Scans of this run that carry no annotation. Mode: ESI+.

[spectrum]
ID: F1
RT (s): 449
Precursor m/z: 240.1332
m/z          RA
-------------------------
240.1341     100
223.1202     8
205.1152     6
198.1239     3
198.0961     5
181.0971     2
180.9808     3
156.0803     4
155.1154     2
149.0218     4
127.0871     51
88.1142      3
85.0410      22
84.0818      2

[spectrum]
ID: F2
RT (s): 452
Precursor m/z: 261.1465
m/z          RA
-------------------------
201.0505     9
200.0581     14
178.0538     31
160.0355     29
159.9970     17
159.0356     41
159.0029     36
141.0426     35
141.0033     56
140.0035     23
107.0723     14
99.9829      15
99.9721      7
98.9756      100

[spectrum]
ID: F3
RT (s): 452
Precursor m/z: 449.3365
m/z          RA
-------------------------
449.3350     100
419.8128     3
419.3096     41
410.3103     9
350.3351     3
262.2488     2
222.0190     2
162.9473     3
59.0634      51

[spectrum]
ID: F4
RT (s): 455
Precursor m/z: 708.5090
m/z          RA
-------------------------
708.5117     100
667.2304     2
663.4522     66
607.3889     34
551.3266     20
495.2645     15
439.2022     2

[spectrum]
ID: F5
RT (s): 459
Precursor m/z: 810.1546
m/z          RA
-------------------------
810.1543     7
751.5796     42
750.5760     100
627.5872     19
626.5813     62
184.0735     5

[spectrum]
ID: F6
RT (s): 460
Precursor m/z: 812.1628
m/z          RA
-------------------------
812.1611     55
810.6514     90
809.6494     100
788.6699     68
787.6663     73
777.5964     17
776.5905     18
752.5816     15
751.5814     15
750.5734     18
628.5914     9
627.5883     9
626.5816     10
184.0735     62

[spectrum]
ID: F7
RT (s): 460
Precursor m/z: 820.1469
m/z          RA
-------------------------
820.1508     100
817.5347     1
791.1055     1
790.6122     5
760.6212     1
636.6218     1
630.6317     1
613.6143     1
612.6096     2
605.6039     1
604.6041     2
587.5988     1
586.5876     1
184.0728     2

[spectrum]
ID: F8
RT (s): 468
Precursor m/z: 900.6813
m/z          RA
-------------------------
900.6778     100
842.6597     4
841.5961     2
813.6801     34
184.0732     11

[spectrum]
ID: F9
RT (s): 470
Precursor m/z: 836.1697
m/z          RA
-------------------------
836.1633     21
777.5908     46
776.5896     100
653.6028     22
652.5965     81

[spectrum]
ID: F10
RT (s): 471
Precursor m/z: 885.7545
m/z          RA
-------------------------
885.7616     42
876.6823     3
827.6885     100
825.6706     7
786.6701     11
768.6578     18
767.6526     5
606.6103     6
184.0739     9

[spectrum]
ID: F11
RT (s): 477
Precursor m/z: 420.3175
m/z          RA
-------------------------
420.3191     100
411.3140     20
403.2977     4
337.2030     3
325.0361     5
313.0022     10
264.2673     6
250.2565     3
222.0193     6
185.0800     3
184.0685     3
162.9463     11
149.0249     6
118.9187     3

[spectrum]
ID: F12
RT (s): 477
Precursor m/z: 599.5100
m/z          RA
-------------------------
599.5173     100
564.4845     3
413.2691     3
59.0641      18

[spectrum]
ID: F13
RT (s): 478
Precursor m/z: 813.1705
m/z          RA
-------------------------
813.1656     38
802.6856     60
801.6830     68
795.6844     5
794.6813     15
783.6264     5
765.5876     11
764.5980     17
764.5700     4
641.6073     4
640.5945     9
632.6235     7
262.2529     4
184.0732     100

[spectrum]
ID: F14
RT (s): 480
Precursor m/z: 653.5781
m/z          RA
-------------------------
653.5795     100
643.5131     4
636.6103     4
621.5937     3
577.5751     5
576.5970     2
576.5667     14
379.2885     4
356.3054     3
356.2801     2
100.1110     2
88.1127      5
60.0608      3
59.0633      34

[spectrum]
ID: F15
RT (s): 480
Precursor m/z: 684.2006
m/z          RA
-------------------------
684.2004     100
489.0525     1
429.0888     34
400.9859     3
355.0705     14
341.0183     21
295.1035     2
281.0507     4
266.9976     2
221.0839     6
207.0312     3
147.0648     2

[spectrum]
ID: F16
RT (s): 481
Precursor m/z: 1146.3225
m/z          RA
-------------------------
1146.3165    100
1111.3499    2
1111.2975    3
1111.2667    7
836.6211     1
835.7150     1
519.1254     3
445.1093     4
429.0880     10
371.0975     12
355.0707     11
341.0195     4
281.0471     3
221.0863     4

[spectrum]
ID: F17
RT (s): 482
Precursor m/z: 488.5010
m/z          RA
-------------------------
488.4974     100
471.4786     30
471.3286     21
428.3246     21
427.8243     6
427.3267     12
359.2050     6
303.2931     12
289.2796     13
275.2559     10
133.0839     6
121.0594     5
107.0711     35
89.0610      6

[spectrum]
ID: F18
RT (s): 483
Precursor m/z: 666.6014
m/z          RA
-------------------------
666.6013     100
631.5401     3
621.6299     2
621.5974     11
621.3093     2
620.5928     2
607.5688     2
603.5848     36
602.5878     2
585.5782     3
369.3534     4
263.2542     4
262.2530     6
88.1143      3

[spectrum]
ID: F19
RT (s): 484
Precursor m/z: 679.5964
m/z          RA
-------------------------
677.4844     6
662.5473     3
661.5574     3
621.5951     5
620.5933     14
603.5886     15
602.5841     27
381.3022     3
379.2835     5
262.2500     11
60.0664      5
59.0632      100

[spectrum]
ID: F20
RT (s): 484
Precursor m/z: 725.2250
m/z          RA
-------------------------
725.2218     80
666.4974     15
665.4547     15
643.5893     34
643.5397     67
643.5139     100
643.4645     4
609.3913     7
542.5018     14
542.4835     5
413.2555     12
335.1288     52
59.0637      7
59.0588      5

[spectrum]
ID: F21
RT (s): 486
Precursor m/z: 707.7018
m/z          RA
-------------------------
707.7015     100
630.6093     4
630.5396     1
620.6085     2
620.5887     3
608.5954     2
602.5830     11
602.5573     2
590.6124     5
590.5826     5
576.4231     3
262.2526     6
88.1132      23
59.0635      2

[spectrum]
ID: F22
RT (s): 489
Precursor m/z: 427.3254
m/z          RA
-------------------------
427.3271     100
418.3251     22
406.3269     1
308.2090     3
295.1961     1
286.6873     1
264.2949     1
264.2695     8
222.0192     4
184.0719     3
162.9471     10

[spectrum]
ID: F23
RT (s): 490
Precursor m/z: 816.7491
m/z          RA
-------------------------
814.0944     11
798.6911     25
185.0751     43
184.0725     100
124.9999     7

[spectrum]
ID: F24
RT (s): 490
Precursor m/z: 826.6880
m/z          RA
-------------------------
816.7018     6
815.6995     100
778.6083     26
654.6166     12
184.0739     23

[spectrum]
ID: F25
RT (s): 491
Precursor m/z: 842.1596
m/z          RA
-------------------------
842.1598     100
839.4747     1
837.6738     3
812.6275     1
812.5969     1
784.5856     2
778.6078     4
654.6123     2
632.6272     3
614.6382     1
614.6187     1
526.3452     2
517.3468     1
184.0723     12

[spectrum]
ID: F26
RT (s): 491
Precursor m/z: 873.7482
m/z          RA
-------------------------
873.7524     16
815.6989     100
184.0737     14

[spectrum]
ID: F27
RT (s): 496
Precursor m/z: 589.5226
m/z          RA
-------------------------
589.5306     100
476.3198     2
370.3660     3
370.3471     9
369.3672     3
369.3516     5
191.1765     1
161.1300     1
59.0639      22

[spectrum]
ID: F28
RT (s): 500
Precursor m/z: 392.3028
m/z          RA
-------------------------
280.1617     8
279.1577     4
168.0363     6
167.0332     12
150.0264     50
149.0233     100
71.0870      4

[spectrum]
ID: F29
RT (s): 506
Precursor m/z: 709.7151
m/z          RA
-------------------------
709.7167     100
622.6133     11
604.6014     23
586.5897     2
264.2678     4
88.1138      38

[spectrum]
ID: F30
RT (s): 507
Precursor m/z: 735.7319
m/z          RA
-------------------------
735.7315     100
648.6318     9
630.6189     21
612.6107     2
264.2665     3
88.1134      27

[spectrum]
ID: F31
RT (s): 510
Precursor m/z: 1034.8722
m/z          RA
-------------------------
1034.8676    50
1017.8484    3
1017.7915    5
644.5925     100
413.2652     10

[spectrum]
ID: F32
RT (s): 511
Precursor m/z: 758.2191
m/z          RA
-------------------------
758.2201     100
741.1970     1
503.1069     13
429.0894     9
415.0379     6
355.0700     5
341.0184     8
326.9642     1
295.1028     1
281.0516     16
221.0837     3
207.0331     1
184.0735     2
147.0651     2

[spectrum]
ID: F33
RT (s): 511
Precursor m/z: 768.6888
m/z          RA
-------------------------
768.6849     100
750.5624     2
750.5227     2
708.5720     3
670.6141     2
627.5341     5
579.5399     3
495.3989     2
389.3047     6
369.3551     2
363.2922     1
282.2822     9
184.0725     7
88.1130      17

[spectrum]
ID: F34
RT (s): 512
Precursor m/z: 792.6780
m/z          RA
-------------------------
792.6709     100
775.6194     4
671.6086     4
641.5513     3
603.5358     10
577.5205     4
519.4023     9
495.4026     4
493.3839     12
491.3747     7
385.2736     7
310.3094     11
184.0727     3
88.1127      7

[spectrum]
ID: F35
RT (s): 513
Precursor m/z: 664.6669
m/z          RA
-------------------------
664.6611     100
647.6691     3
646.6390     79
629.5343     11
628.6299     8
608.3887     2
496.2704     2
280.2914     4
279.2875     11
278.2843     8
59.0633      6

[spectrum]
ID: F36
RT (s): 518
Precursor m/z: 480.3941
m/z          RA
-------------------------
480.3929     100
372.9685     4
355.0786     3
89.1166      37
88.1138      86

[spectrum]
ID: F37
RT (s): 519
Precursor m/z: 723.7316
m/z          RA
-------------------------
723.7300     100
636.6239     13
624.6299     3
618.6166     27
600.6079     2
370.3542     8
369.3507     6
264.2667     4
88.1132      40

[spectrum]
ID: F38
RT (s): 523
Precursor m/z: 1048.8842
m/z          RA
-------------------------
658.6121     100
413.2654     15

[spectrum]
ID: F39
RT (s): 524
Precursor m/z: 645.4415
m/z          RA
-------------------------
645.4392     100
627.6085     1
589.3910     1
589.3664     1
460.2792     1
459.2812     2
369.3454     3
345.1721     1
280.2702     1
276.2638     1
264.2666     1
263.2544     1
262.2555     2
133.0845     1

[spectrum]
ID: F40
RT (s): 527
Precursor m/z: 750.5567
m/z          RA
-------------------------
750.5536     100
715.5828     1
705.4963     1
651.6448     7
650.6328     1
633.6362     17
632.6346     3
615.6230     1
278.2844     1
265.2694     1
264.2665     2
88.1129      6

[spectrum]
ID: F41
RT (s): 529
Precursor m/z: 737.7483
m/z          RA
-------------------------
737.7456     100
702.5768     1
650.6401     12
638.6437     2
632.6302     29
614.6210     3
264.2677     5
88.1132      40

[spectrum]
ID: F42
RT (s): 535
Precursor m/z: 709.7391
m/z          RA
-------------------------
691.6760     6
664.4680     6
651.6394     8
650.6424     37
633.6339     34
632.6315     78
614.6265     8
608.6292     7
341.2095     31
323.1955     11
264.2674     26
102.1267     7
60.0668      10
59.0627      100

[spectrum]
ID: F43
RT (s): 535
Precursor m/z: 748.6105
m/z          RA
-------------------------
748.6097     100
713.7217     1
688.5864     1
670.5668     2
649.6207     1
649.4732     1
640.5764     1
492.3653     1
432.3496     11
369.3575     2
369.3456     1
185.0733     1
184.0748     3
88.1103      1

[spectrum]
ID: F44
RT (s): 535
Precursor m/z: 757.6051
m/z          RA
-------------------------
757.5946     100
740.5172     7
672.6245     91
656.6641     3
361.2777     6
282.2807     5
184.0735     9

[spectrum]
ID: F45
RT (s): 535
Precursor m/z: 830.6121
m/z          RA
-------------------------
813.6509     8
771.5087     4
771.4830     8
770.5969     69
770.5473     5
743.6877     9
743.5876     8
728.4058     7
723.3347     10
672.6205     6
647.5205     5
647.4973     5
514.3568     13
184.0734     100

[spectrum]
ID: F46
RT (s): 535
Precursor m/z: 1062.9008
m/z          RA
-------------------------
1062.8966    58
1045.8411    26
672.6249     100
640.5767     4
638.5532     7
413.2677     11
310.3116     8
308.2921     4
282.2770     4

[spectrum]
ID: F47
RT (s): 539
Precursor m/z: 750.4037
m/z          RA
-------------------------
750.4065     19
709.3784     100
88.1132      5

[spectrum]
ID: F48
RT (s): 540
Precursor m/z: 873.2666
m/z          RA
-------------------------
873.2631     100
856.7297     1
856.6823     1
855.7138     2
813.5607     1
786.6525     1
786.5898     16
786.5456     1
785.5919     1
717.3838     1
687.6574     1
599.4807     2
184.0709     4
59.0643      4

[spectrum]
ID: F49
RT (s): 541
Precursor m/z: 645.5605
m/z          RA
-------------------------
645.5626     92
627.6070     5
463.3968     4
460.2819     3
369.3516     100
367.3335     15
277.2134     6
161.1329     4
147.1166     3

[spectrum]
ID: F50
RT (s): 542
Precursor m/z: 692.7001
m/z          RA
-------------------------
692.7024     100
686.6387     21
675.6506     19
674.6609     18
657.5770     19
577.5329     9
460.3188     20
404.2426     25
403.2409     19
348.1837     24
347.1751     43
292.1206     10
291.1115     9
59.0641      14

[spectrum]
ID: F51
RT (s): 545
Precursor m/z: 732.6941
m/z          RA
-------------------------
732.6953     100
697.5908     4
674.6418     1
664.6520     1
646.6415     1
645.5943     1
547.3276     1
435.3778     1
383.3253     1
371.3565     5
370.3542     8
369.3519     4
184.0730     3
88.1121      13

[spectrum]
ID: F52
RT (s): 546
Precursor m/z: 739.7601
m/z          RA
-------------------------
739.7636     100
722.5939     1
704.5696     4
681.5807     3
652.6553     20
648.6540     1
647.5565     1
634.6395     2
302.3033     1
88.1125      28
59.0630      2

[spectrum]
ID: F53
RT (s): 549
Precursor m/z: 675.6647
m/z          RA
-------------------------
675.6625     13
658.6372     4
640.6251     100
360.3516     36

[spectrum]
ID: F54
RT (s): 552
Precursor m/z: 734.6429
m/z          RA
-------------------------
734.6446     100
717.7131     4
716.6331     6
699.7023     3
671.5797     3
641.6277     8
437.4045     6
435.3877     3
369.3516     30
367.3335     4
366.2125     3
356.9723     3
184.0742     12
88.1148      3

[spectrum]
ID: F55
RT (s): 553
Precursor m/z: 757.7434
m/z          RA
-------------------------
757.7408     100
697.5869     13
338.2443     3
337.2413     4
100.1132     41
83.0873      2

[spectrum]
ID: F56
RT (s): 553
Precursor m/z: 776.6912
m/z          RA
-------------------------
758.5621     11
716.5655     7
716.4453     6
682.6239     4
680.6277     5
680.6078     11
675.6678     27
658.6416     4
640.6296     100
360.3502     14
184.0710     10
118.0861     4
102.0914     6
88.1136      17

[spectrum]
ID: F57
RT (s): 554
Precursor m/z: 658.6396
m/z          RA
-------------------------
658.6461     23
640.6292     100
360.3527     16

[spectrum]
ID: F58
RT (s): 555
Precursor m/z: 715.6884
m/z          RA
-------------------------
697.6885     42
697.6606     28
680.6174     55
547.5791     49
445.2038     84
429.3671     44
370.3550     30
369.3428     100
325.3226     38
324.3318     29
269.2340     56
165.0955     47
165.0829     31
59.0621      99

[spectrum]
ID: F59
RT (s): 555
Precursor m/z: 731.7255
m/z          RA
-------------------------
731.7231     100
714.6448     5
713.7244     7
696.5557     7
671.6278     2
671.5837     18
640.6521     3
629.5228     3
619.5112     2
370.3536     2
369.3431     2
184.0707     21
102.1253     2
74.0971      17

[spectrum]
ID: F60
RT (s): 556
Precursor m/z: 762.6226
m/z          RA
-------------------------
745.6334     6
702.6061     4
680.6207     100
601.5187     19
573.4849     5
547.4736     8
545.4575     3
517.4260     5
491.4146     7
467.4127     3
465.3917     25
463.3774     18
184.0733     13

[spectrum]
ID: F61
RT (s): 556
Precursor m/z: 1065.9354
m/z          RA
-------------------------
1048.8541    82
895.7475     20
698.5145     11
680.6247     16
675.6701     28
643.5938     13
640.6450     19
640.6164     23
639.3239     9
391.2831     100
310.3081     24
282.2770     18
184.0726     12
149.0247     11

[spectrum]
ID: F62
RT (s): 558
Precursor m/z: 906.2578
m/z          RA
-------------------------
906.2571     100
889.2302     1
651.1420     1
503.1067     2
429.0882     19
415.0364     1
400.9838     1
355.0695     12
341.0177     5
295.1028     1
281.0498     4
266.9982     1
221.0836     3
207.0318     1

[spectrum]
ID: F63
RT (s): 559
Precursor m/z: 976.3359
m/z          RA
-------------------------
976.3344     100
958.5912     1
941.5349     1
916.6095     1
916.4438     2
916.3031     1
913.3901     1
911.4837     3
911.4484     1
894.7108     1
893.7316     1
891.5083     2
809.5815     1
88.1129      23

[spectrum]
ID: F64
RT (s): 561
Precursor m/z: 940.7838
m/z          RA
-------------------------
940.7906     100
905.7534     70
649.5161     9
625.5169     4
623.5029     10
603.5342     27
577.5156     11
311.2380     3

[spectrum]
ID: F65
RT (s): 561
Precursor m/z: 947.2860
m/z          RA
-------------------------
947.2822     100
912.5591     1
887.5792     1
884.5606     1
865.5558     1
59.0632      4

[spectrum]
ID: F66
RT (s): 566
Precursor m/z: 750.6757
m/z          RA
-------------------------
750.6702     100
549.4916     2
477.3862     1
88.1128      19

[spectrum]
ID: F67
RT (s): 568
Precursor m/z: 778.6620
m/z          RA
-------------------------
778.6572     98
761.6263     10
743.6185     100
725.6096     11
713.5754     5
489.3212     4
473.3285     29
461.2903     6
237.0422     3
221.0477     16

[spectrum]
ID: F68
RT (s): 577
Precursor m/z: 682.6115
m/z          RA
-------------------------
682.6202     59
665.6622     4
665.5839     19
665.4742     3
665.4494     6
647.6340     9
369.3532     100
339.2920     4
297.2431     13
279.2351     5
259.2451     4

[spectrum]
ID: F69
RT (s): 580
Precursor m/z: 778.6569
m/z          RA
-------------------------
761.6409     12
743.6212     100
725.6108     10
561.4886     10
522.5270     5
519.4413     9
507.4407     6
489.3197     4
481.4268     12
479.4088     9
473.3274     30
461.2937     7
237.0410     4
221.0468     20

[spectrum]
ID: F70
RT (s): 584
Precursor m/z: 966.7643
m/z          RA
-------------------------
966.7620     100
949.7811     2
949.7389     1
931.7532     2
897.6995     2
823.6488     1
695.5164     1
621.4852     10
603.5370     2
431.3926     1
430.3766     4
430.3573     1
429.3716     5
311.2379     1

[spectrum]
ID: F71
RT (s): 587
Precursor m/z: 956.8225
m/z          RA
-------------------------
956.8149     100
939.7791     3
924.7165     6
898.7078     3
874.6992     84
873.6896     4
88.1137      3

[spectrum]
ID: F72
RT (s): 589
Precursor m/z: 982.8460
m/z          RA
-------------------------
965.7237     12
924.7016     9
900.7086     100
899.7109     5
897.7095     8
88.1131      3

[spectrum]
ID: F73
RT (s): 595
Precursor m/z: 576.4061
m/z          RA
-------------------------
576.4120     100
559.3873     7
559.3689     4
559.3153     4
489.3272     4
447.2632     10
277.2201     2
198.0812     9
197.0835     6
177.1144     8
133.0887     2
102.1293     9
99.1149      2
89.0575      2

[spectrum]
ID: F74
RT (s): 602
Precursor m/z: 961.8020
m/z          RA
-------------------------
961.7908     100
944.7935     2
926.7811     2
903.7285     7
901.7199     12
876.7062     21
59.0626      3

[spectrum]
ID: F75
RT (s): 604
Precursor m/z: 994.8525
m/z          RA
-------------------------
994.8532     100
952.7766     1
926.7269     2
925.7562     1
925.7133     1
907.7397     2
851.7183     2
533.4722     1
517.4868     3
445.3676     10
430.3806     7
429.3743     11
116.1439     3
88.1135      12

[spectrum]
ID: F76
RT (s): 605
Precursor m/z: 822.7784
m/z          RA
-------------------------
605.5410     18
577.5105     90
576.5070     68
575.5036     18
551.4938     29
550.4908     25
549.4797     100
548.4755     84
547.4725     25
525.4791     80
524.4761     86
523.4675     69
522.4602     42
521.4565     15

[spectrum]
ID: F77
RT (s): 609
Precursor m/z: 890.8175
m/z          RA
-------------------------
890.8086     100
873.8278     1
873.7495     5
617.5148     1
617.4982     1
603.5400     3
603.5132     1
590.4930     1
586.5828     2
579.5321     22
577.5150     11
575.4983     3
264.2660     2
88.1128      4

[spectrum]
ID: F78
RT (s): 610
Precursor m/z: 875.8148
m/z          RA
-------------------------
858.7532     75
840.7430     8
604.5283     15
603.5234     15
602.5134     66
601.5103     72
600.5078     37
580.5289     7
579.5237     10
578.5123     83
577.5093     100
576.5049     75
575.4982     33
574.4911     12

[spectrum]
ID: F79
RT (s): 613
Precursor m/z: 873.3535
m/z          RA
-------------------------
856.7477     68
855.7452     21
838.7355     12
602.5242     21
601.5197     19
600.5085     100
599.5038     85
578.5230     82
577.5198     84
576.5081     90
575.5043     97
574.4920     55
573.4891     54
261.2221     10

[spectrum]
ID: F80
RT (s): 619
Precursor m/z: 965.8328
m/z          RA
-------------------------
965.8278     100
948.8027     1
905.7333     1
880.7396     12
59.0627      4

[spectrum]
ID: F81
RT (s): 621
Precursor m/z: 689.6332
m/z          RA
-------------------------
672.5754     3
370.3553     100
369.3519     74

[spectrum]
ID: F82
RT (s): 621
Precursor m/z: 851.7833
m/z          RA
-------------------------
851.7790     100
834.7546     1
605.5389     2
580.5283     3
579.5253     4
578.5124     25
577.5095     27
576.5068     15
575.5026     3
554.5121     12
553.5099     15
552.5046     14
551.4953     9
550.4906     4

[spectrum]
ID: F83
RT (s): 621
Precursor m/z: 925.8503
m/z          RA
-------------------------
908.7765     50
652.5367     15
628.5367     17
627.5349     8
626.5212     53
625.5173     26
624.5063     17
623.5021     7
604.5368     100
603.5335     60
578.5210     14
577.5192     8
339.2899     9
287.2369     12

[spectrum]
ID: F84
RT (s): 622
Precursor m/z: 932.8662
m/z          RA
-------------------------
932.8563     100
915.7629     1
914.8851     1
628.5334     1
626.5328     1
604.5448     1
603.5253     1
601.5283     1
102.1286     16
88.1136      1
74.0979      4

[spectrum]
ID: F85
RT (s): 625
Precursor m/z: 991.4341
m/z          RA
-------------------------
991.4384     100
931.7626     2
906.7640     50
905.7576     2
89.1152      3
88.1135      8

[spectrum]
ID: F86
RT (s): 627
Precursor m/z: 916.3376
m/z          RA
-------------------------
916.3394     100
905.7552     1
614.8986     2
613.8926     13
612.8857     33
611.8800     36
610.8759     3

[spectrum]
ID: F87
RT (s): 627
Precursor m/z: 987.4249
m/z          RA
-------------------------
987.4233     100
929.7676     2
929.7358     2
905.7573     41
116.1444     2
102.1284     2
88.1133      11

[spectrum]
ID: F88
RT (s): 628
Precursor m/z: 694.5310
m/z          RA
-------------------------
694.5372     25
579.5345     100
373.3647     5
372.3600     15
371.3575     20
370.3545     12
369.3503     7

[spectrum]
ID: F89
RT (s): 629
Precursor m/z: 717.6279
m/z          RA
-------------------------
717.6236     100
398.3828     2
396.3685     15
395.3684     10
372.3615     19
371.3579     59
370.3552     53
369.3513     17
244.2158     2
219.2101     2
203.1801     2
184.0742     6
162.1347     2
135.1161     2

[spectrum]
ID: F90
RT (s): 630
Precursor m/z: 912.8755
m/z          RA
-------------------------
895.7755     16
894.8647     36
632.6332     100
630.6182     37
627.5383     5
625.5161     11
615.5349     17
614.6200     11
613.5190     14
599.5049     10
591.5359     38
565.5161     14
264.2679     14
262.2555     5

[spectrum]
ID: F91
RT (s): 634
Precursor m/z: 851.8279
m/z          RA
-------------------------
578.5243     100
577.5204     52
552.5079     66
551.5048     33
550.4933     3

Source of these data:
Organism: Homo sapiens
Run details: treatment: rest; method: reversed-phase LC-MS, positive mode, QTOF; clinical group: scleroderma, high risk, borderline pulmonary pressures; material: plasma
Title: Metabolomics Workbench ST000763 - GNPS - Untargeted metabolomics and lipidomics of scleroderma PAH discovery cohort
